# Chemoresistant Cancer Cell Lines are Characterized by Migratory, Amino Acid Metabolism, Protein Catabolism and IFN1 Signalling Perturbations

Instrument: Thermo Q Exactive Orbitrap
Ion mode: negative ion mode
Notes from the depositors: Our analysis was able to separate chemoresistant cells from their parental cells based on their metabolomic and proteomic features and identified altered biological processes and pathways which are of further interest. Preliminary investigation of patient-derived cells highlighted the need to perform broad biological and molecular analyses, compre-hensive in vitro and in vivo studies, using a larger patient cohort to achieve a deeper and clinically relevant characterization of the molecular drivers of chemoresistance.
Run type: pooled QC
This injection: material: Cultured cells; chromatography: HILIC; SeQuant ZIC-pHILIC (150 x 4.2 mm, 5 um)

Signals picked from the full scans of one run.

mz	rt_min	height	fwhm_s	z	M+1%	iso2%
242.041	12.92	2.0e6	19	-	-	-
662.100	12.92	7.6e5	40	-	-	-
427.085	12.92	4.8e5	13	-	-	-
259.990	12.92	4.5e5	16	-	-	-
311.115	12.92	4.2e5	11	-	-	-
206.836	12.97	7.4e5	56	-	-	-
308.012	13.00	1.0e6	16	-	-	-
176.071	13.00	5.8e5	125	-	-	-
218.049	13.01	6.7e5	13	-	-	-
320.091	13.03	1.3e6	13	1	13	-
173.093	13.03	1.2e6	23	1	13	-
295.769	13.03	1.1e6	29	-	-	-
399.665	13.03	8.5e5	57	-	-	-
297.767	13.03	7.1e5	26	-	-	-
348.005	13.03	6.0e5	13	-	-	-
515.328	13.03	4.8e5	29	-	-	-
313.735	13.03	4.6e5	15	-	-	-
315.732	13.03	4.5e5	22	-	-	-
226.800	13.03	3.8e5	11	-	-	-
413.976	13.04	6.5e5	8	-	-	-
224.802	13.04	4.4e5	32	-	-	-
384.701	13.04	4.2e5	24	-	-	-
296.080	13.06	4.2e5	18	-	-	-
287.052	13.09	6.5e5	16	-	-	-
386.699	13.09	4.7e5	19	-	-	-
226.164	13.09	3.9e5	61	-	-	-
212.800	13.12	1.6e6	33	-	-	-
267.025	13.14	8.8e5	12	-	-	-
218.793	13.14	4.2e5	17	-	-	-
216.795	13.17	1.4e6	27	-	-	-
336.654	13.17	3.7e5	16	-	-	-
214.798	13.18	2.4e6	33	-	-	-
238.756	13.18	1.3e6	19	-	-	-
332.659	13.18	1.1e6	23	-	-	-
334.657	13.18	8.4e5	20	-	-	-
389.691	13.18	5.4e5	47	-	-	-
330.662	13.20	9.4e5	25	-	-	-
367.881	13.21	4.3e5	13	-	-	-
328.664	13.21	4.3e5	20	-	-	-
403.661	13.27	1.8e6	86	-	-	-
405.658	13.27	1.0e6	38	-	-	-
347.885	13.27	6.4e5	15	-	-	-
490.596	13.27	3.8e5	33	-	-	-
686.098	13.30	1.0e6	13	-	-	-
270.002	13.32	5.8e5	11	-	-	-
186.020	13.32	5.1e5	12	-	-	-
232.928	13.33	2.6e6	15	1	7	-
331.555	13.33	1.0e6	12	2	28	-
248.020	13.33	9.1e5	13	-	-	-
234.926	13.38	2.2e6	14	-	-	-
204.031	13.38	6.5e5	13	-	-	-
236.923	13.38	4.9e5	15	-	-	-
323.078	13.39	1.6e6	14	1	13	-
492.593	13.39	4.7e5	20	-	-	-
157.011	13.39	4.5e5	12	-	-	-
344.101	13.41	4.8e5	17	-	-	-
135.021	13.41	4.1e5	11	-	-	-
172.036	13.42	2.2e6	11	2	15	-
288.119	13.42	5.0e5	13	-	-	-
345.079	13.45	9.6e5	14	-	-	-
280.103	13.47	9.2e5	15	-	-	-
149.045	13.47	8.3e5	22	-	-	-
102.056	13.47	5.5e5	17	-	-	-
367.061	13.47	4.2e5	14	-	-	-
276.954	13.50	8.7e5	17	-	-	-
87.008	13.50	5.4e5	12	-	-	-
381.101	13.50	4.5e5	12	-	-	-
171.027	13.50	4.0e5	16	-	-	-
201.038	13.51	2.0e6	19	-	-	-
242.051	13.51	1.1e6	18	-	-	-
263.038	13.51	7.9e5	17	-	-	-
167.021	13.51	7.8e5	14	-	-	-
278.952	13.51	7.1e5	15	-	-	-
152.978	13.51	4.7e5	15	-	-	-
101.024	13.53	1.5e6	21	-	-	-
161.045	13.55	3.1e6	21	1	7	-
113.024	13.55	2.7e6	18	-	-	-
245.027	13.55	2.2e6	18	-	-	-
143.035	13.55	2.0e6	21	-	-	-
193.009	13.55	4.1e5	15	-	-	-
359.119	13.56	1.2e6	13	1	19	-
119.035	13.56	9.5e5	19	-	-	-
367.104	13.58	3.4e6	15	-	-	-
112.985	13.58	1.0e6	23	-	-	-
131.035	13.58	1.0e6	17	-	-	-
759.177	13.58	8.0e5	15	1	35	-
290.088	13.58	7.5e5	15	-	-	-
216.970	13.58	5.4e5	16	-	-	-
496.948	13.58	5.1e5	21	-	-	-
214.991	13.58	5.0e5	15	-	-	-
390.984	13.58	4.0e5	22	-	-	-
269.087	13.58	3.9e5	15	-	-	-
215.032	13.59	1.4e6	15	-	-	-
285.020	13.59	1.0e6	18	-	-	-
139.001	13.59	9.2e5	17	-	-	-
366.108	13.59	8.8e5	15	-	-	-
379.085	13.59	7.8e5	18	1	40	-
474.966	13.59	5.7e5	15	-	-	-
111.006	13.59	5.5e5	17	-	-	-
217.029	13.59	5.4e5	14	-	-	-
211.001	13.59	3.8e5	14	-	-	-
159.066	13.59	3.7e5	16	-	-	-
252.388	13.61	4.1e5	14	-	-	-
346.055	13.62	7.1e5	15	-	-	-
258.981	13.62	5.0e5	18	-	-	-
364.944	13.62	3.8e5	19	-	-	-
458.026	13.64	5.5e5	13	-	-	-
510.143	13.64	5.3e5	10	-	-	-
368.108	13.64	4.4e5	15	-	-	-
87.009	13.65	1.1e6	16	-	-	-
198.865	13.65	5.5e5	25	-	-	-
374.044	13.65	4.5e5	12	-	-	-
140.071	13.65	3.8e5	14	-	-	-
540.052	13.67	3.1e6	15	-	-	-
842.163	13.67	5.3e5	11	1	34	-
352.062	13.68	9.4e5	12	-	-	-
314.023	13.68	6.9e5	13	-	-	-
436.044	13.68	4.0e5	14	-	-	-
724.075	13.70	3.2e6	15	-	-	-
562.034	13.70	1.7e6	15	1	17	-
808.057	13.70	7.7e5	11	1	31	-
232.020	13.70	7.1e5	13	-	-	-
414.062	13.70	4.0e5	11	-	-	-
830.039	13.71	6.2e5	14	1	31	-
541.055	13.71	5.7e5	15	1	34	-
706.064	13.71	5.3e5	15	-	-	-
210.038	13.71	3.7e5	16	-	-	-
121.040	13.73	7.0e5	17	-	-	-
292.041	13.73	6.7e5	13	-	-	-
478.489	13.73	6.6e5	14	2	42	-
685.085	13.74	1.6e6	15	-	-	-
746.056	13.74	1.1e6	15	1	35	-
725.078	13.74	8.6e5	13	1	24	-
467.498	13.74	4.7e5	15	-	-	-
306.076	13.76	4.1e5	22	-	-	-
369.120	13.77	1.4e6	11	1	17	-
368.124	13.77	4.3e5	8	-	-	-
257.098	13.77	4.0e5	13	-	-	-
403.081	13.79	6.4e5	11	-	-	-
508.041	13.80	1.9e6	13	1	19	-
94.980	13.80	1.8e6	116	-	-	-
486.060	13.80	6.4e5	12	-	-	-
240.986	13.80	4.2e5	11	-	-	-
446.041	13.82	3.1e6	14	1	14	-
197.022	13.82	1.9e6	14	-	-	-
207.003	13.82	1.0e6	13	-	-	-
232.980	13.82	5.9e5	14	-	-	-
362.059	13.83	1.7e6	12	-	-	-
219.003	13.83	1.3e6	13	-	-	-
254.988	13.83	1.2e6	12	-	-	-
276.970	13.83	1.1e6	13	-	-	-
320.934	13.83	8.0e5	13	-	-	-
635.987	13.83	7.9e5	13	-	-	-
468.023	13.83	7.3e5	14	-	-	-
258.959	13.83	4.6e5	14	-	-	-
438.174	13.83	4.0e5	6	-	-	-
490.005	13.83	3.8e5	8	-	-	-
530.024	13.85	2.1e6	12	1	16	-
371.136	13.85	1.9e6	8	1	15	-
214.970	13.85	1.6e6	13	-	-	-
552.006	13.85	1.5e6	13	1	16	-
614.006	13.85	9.2e5	13	-	-	-
226.048	13.85	8.4e5	12	-	-	-
384.067	13.85	5.0e5	9	-	-	-
719.969	13.85	4.5e5	11	-	-	-
697.988	13.85	4.3e5	12	-	-	-
254.962	13.85	4.1e5	9	-	-	-
330.999	13.86	8.8e5	15	-	-	-
230.019	13.86	4.9e5	11	-	-	-
298.952	13.86	4.5e5	12	-	-	-
204.057	13.86	4.2e5	14	-	-	-
741.951	13.86	3.8e5	12	-	-	-
243.046	13.88	3.2e6	15	1	7	-
309.017	13.88	1.7e6	15	-	-	-
592.024	13.88	8.0e5	12	-	-	-
573.986	13.88	6.3e5	11	-	-	-
657.969	13.88	5.3e5	15	-	-	-
349.010	13.89	3.9e5	17	-	-	-
203.868	13.89	3.8e5	49	-	-	-
287.036	13.91	4.3e5	12	-	-	-
393.000	13.91	4.2e5	15	-	-	-
370.140	13.91	3.7e5	8	-	-	-
414.981	13.92	8.4e5	10	-	-	-
307.114	13.95	1.4e6	15	-	-	-
236.759	13.95	8.9e5	18	-	-	-
230.766	13.97	2.1e6	16	-	-	-
96.935	13.97	4.8e5	28	-	-	-
334.919	13.97	3.8e5	13	-	-	-
234.761	13.98	2.9e6	15	-	-	-
105.936	13.98	2.4e6	141	-	-	-
178.815	13.98	5.3e5	50	-	-	-
146.979	13.98	5.0e5	34	-	-	-
228.064	14.00	5.1e5	13	-	-	-
329.096	14.00	5.0e5	14	-	-	-
94.980	14.03	2.0e6	43	-	-	-
212.800	14.03	5.5e5	17	-	-	-
188.956	14.03	4.1e5	10	-	-	-
214.797	14.06	9.3e5	14	-	-	-
216.795	14.06	4.3e5	15	-	-	-
190.943	14.07	9.8e5	34	-	-	-
